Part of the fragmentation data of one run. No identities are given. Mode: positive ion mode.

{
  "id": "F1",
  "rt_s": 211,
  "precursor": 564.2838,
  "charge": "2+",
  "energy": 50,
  "ions": [[369.6817,852],[374.9099,999],[394.3630,758],[414.8635,708]]
}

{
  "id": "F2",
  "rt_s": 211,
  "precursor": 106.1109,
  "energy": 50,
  "ions": [[47.0377,73],[60.0808,130],[68.4446,60],[106.1119,999]]
}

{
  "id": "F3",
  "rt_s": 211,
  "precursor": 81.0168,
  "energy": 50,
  "ions": [[49.0003,120],[63.3683,119],[65.9934,230],[66.5863,121],[81.0169,999]]
}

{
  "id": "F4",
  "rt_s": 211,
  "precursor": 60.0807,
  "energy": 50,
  "ions": [[43.0178,999],[60.0807,187]]
}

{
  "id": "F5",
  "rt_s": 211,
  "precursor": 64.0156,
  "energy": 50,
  "ions": [[41.2534,813],[61.7425,999]]
}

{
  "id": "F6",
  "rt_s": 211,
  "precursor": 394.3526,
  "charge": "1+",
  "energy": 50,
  "ions": [[126.2859,956],[206.2961,889],[240.2170,999]]
}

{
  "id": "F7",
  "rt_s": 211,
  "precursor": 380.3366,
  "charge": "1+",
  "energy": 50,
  "ions": [[63.0962,875],[88.0773,817],[166.1350,862],[181.9005,999]]
}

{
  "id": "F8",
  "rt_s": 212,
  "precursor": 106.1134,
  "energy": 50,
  "ions": [[56.9159,45],[60.0808,140],[61.0843,61],[106.1117,999]]
}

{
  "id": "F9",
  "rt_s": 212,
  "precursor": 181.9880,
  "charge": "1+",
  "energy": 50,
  "ions": [[46.1463,999],[59.0677,963],[81.4800,824],[92.6822,924]]
}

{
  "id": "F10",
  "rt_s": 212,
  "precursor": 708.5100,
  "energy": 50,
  "ions": [[122.0126,464],[170.9368,452],[175.9558,517],[327.0768,999],[383.1398,451],[419.0221,492],[439.2039,450],[495.2638,998],[551.3339,747]]
}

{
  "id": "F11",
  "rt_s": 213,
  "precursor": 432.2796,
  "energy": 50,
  "ions": [[59.4693,662],[61.6416,697],[73.2891,677],[89.0600,769],[251.1628,671],[287.4323,685],[362.8084,999]]
}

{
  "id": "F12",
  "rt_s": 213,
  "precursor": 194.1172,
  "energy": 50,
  "ions": [[45.2174,246],[45.3304,252],[46.4549,300],[48.8529,271],[58.0653,495],[62.7275,287],[118.3704,279],[135.0443,999],[194.1180,658]]
}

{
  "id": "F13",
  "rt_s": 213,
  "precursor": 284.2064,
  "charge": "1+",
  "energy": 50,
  "ions": [[56.4231,958],[56.9052,839],[81.2604,882],[139.5535,983],[157.2236,853],[158.7048,999],[193.9937,866]]
}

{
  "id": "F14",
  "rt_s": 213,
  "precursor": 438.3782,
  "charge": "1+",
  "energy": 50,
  "ions": [[89.0598,999],[131.9717,900],[177.8352,744],[346.3043,867]]
}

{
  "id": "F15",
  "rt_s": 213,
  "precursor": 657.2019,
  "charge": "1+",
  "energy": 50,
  "ions": [[80.0195,768],[191.1640,796],[416.7450,795],[520.7829,999]]
}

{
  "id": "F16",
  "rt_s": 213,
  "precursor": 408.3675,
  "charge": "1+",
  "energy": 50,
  "ions": [[76.8702,999],[86.8667,860],[205.2023,889],[337.1172,969]]
}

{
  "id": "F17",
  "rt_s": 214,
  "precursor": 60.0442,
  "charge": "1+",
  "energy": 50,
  "ions": [[43.0178,317],[60.0443,999]]
}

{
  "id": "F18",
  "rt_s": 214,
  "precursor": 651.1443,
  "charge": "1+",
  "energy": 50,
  "ions": [[158.0404,321],[181.8914,317],[353.6873,379],[473.3838,404],[483.1261,599],[496.1411,441],[497.1424,578],[498.1546,384],[557.1618,435],[600.1436,412],[615.1703,999],[631.7644,339]]
}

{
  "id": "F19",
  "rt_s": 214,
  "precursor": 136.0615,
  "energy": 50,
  "ions": [[135.1099,78],[136.0207,86],[136.0619,999],[136.1110,96]]
}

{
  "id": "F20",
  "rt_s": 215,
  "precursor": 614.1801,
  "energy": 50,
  "ions": [[100.8541,52],[213.8581,58],[240.1351,55],[254.1812,56],[393.2841,62],[403.0311,57],[461.9178,60],[481.1320,184],[494.1437,69],[495.1441,491],[496.1551,881],[555.1662,747],[583.5962,63],[614.1810,999]]
}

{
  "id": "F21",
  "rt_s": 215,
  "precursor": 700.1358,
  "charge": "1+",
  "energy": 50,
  "ions": [[89.1185,875],[186.2064,847],[435.4893,836],[615.1641,999]]
}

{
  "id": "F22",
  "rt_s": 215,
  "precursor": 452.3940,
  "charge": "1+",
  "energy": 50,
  "ions": [[89.0598,900],[93.9465,639],[104.1069,999],[132.1381,570],[132.9220,618],[320.8108,539]]
}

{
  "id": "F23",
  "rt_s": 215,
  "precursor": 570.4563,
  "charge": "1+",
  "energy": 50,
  "ions": [[78.6614,812],[128.1815,999],[153.5319,786],[184.3571,832],[314.3024,810]]
}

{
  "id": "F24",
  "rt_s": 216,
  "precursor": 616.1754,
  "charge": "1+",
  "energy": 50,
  "ions": [[468.1023,56],[481.1095,27],[482.1182,62],[483.1258,133],[496.1338,33],[497.1414,408],[498.1495,633],[557.1624,662],[616.1755,999]]
}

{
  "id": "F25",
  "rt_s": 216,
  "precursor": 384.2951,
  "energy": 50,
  "ions": [[94.5148,835],[104.2285,747],[113.5393,999],[155.7595,760],[168.5564,829],[247.5580,876],[272.5222,837],[310.9576,813]]
}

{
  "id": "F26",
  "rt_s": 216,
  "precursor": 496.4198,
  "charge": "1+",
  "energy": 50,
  "ions": [[62.0738,667],[64.1023,702],[89.0599,999]]
}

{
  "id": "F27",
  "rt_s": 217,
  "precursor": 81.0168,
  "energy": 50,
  "ions": [[54.0340,145],[54.6367,117],[70.9179,118],[81.0168,999]]
}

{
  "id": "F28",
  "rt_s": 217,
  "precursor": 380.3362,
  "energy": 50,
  "ions": [[51.9713,698],[94.8587,728],[117.0834,855],[181.9629,999],[193.1546,860]]
}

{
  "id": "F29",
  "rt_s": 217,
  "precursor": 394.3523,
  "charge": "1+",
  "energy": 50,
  "ions": [[86.1853,963],[99.0779,891],[109.5373,999],[124.8228,827],[131.4091,938]]
}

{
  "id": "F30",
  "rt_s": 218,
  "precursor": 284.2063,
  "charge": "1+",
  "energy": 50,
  "ions": [[60.5577,867],[77.5858,999],[93.6929,871],[121.9025,898],[133.0984,858],[146.5248,855]]
}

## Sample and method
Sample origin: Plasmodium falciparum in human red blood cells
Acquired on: Thermo Orbitrap Exploris 240
Sample: treatment: vehicle (DMSO); strain: PfD7-GFP; health: infected; material: red blood cells; time: 8 h; chromatography: HILIC; Atlantis Premier BEH Z-HILIC (100 x 2.1mm, 1.7um)
Dataset: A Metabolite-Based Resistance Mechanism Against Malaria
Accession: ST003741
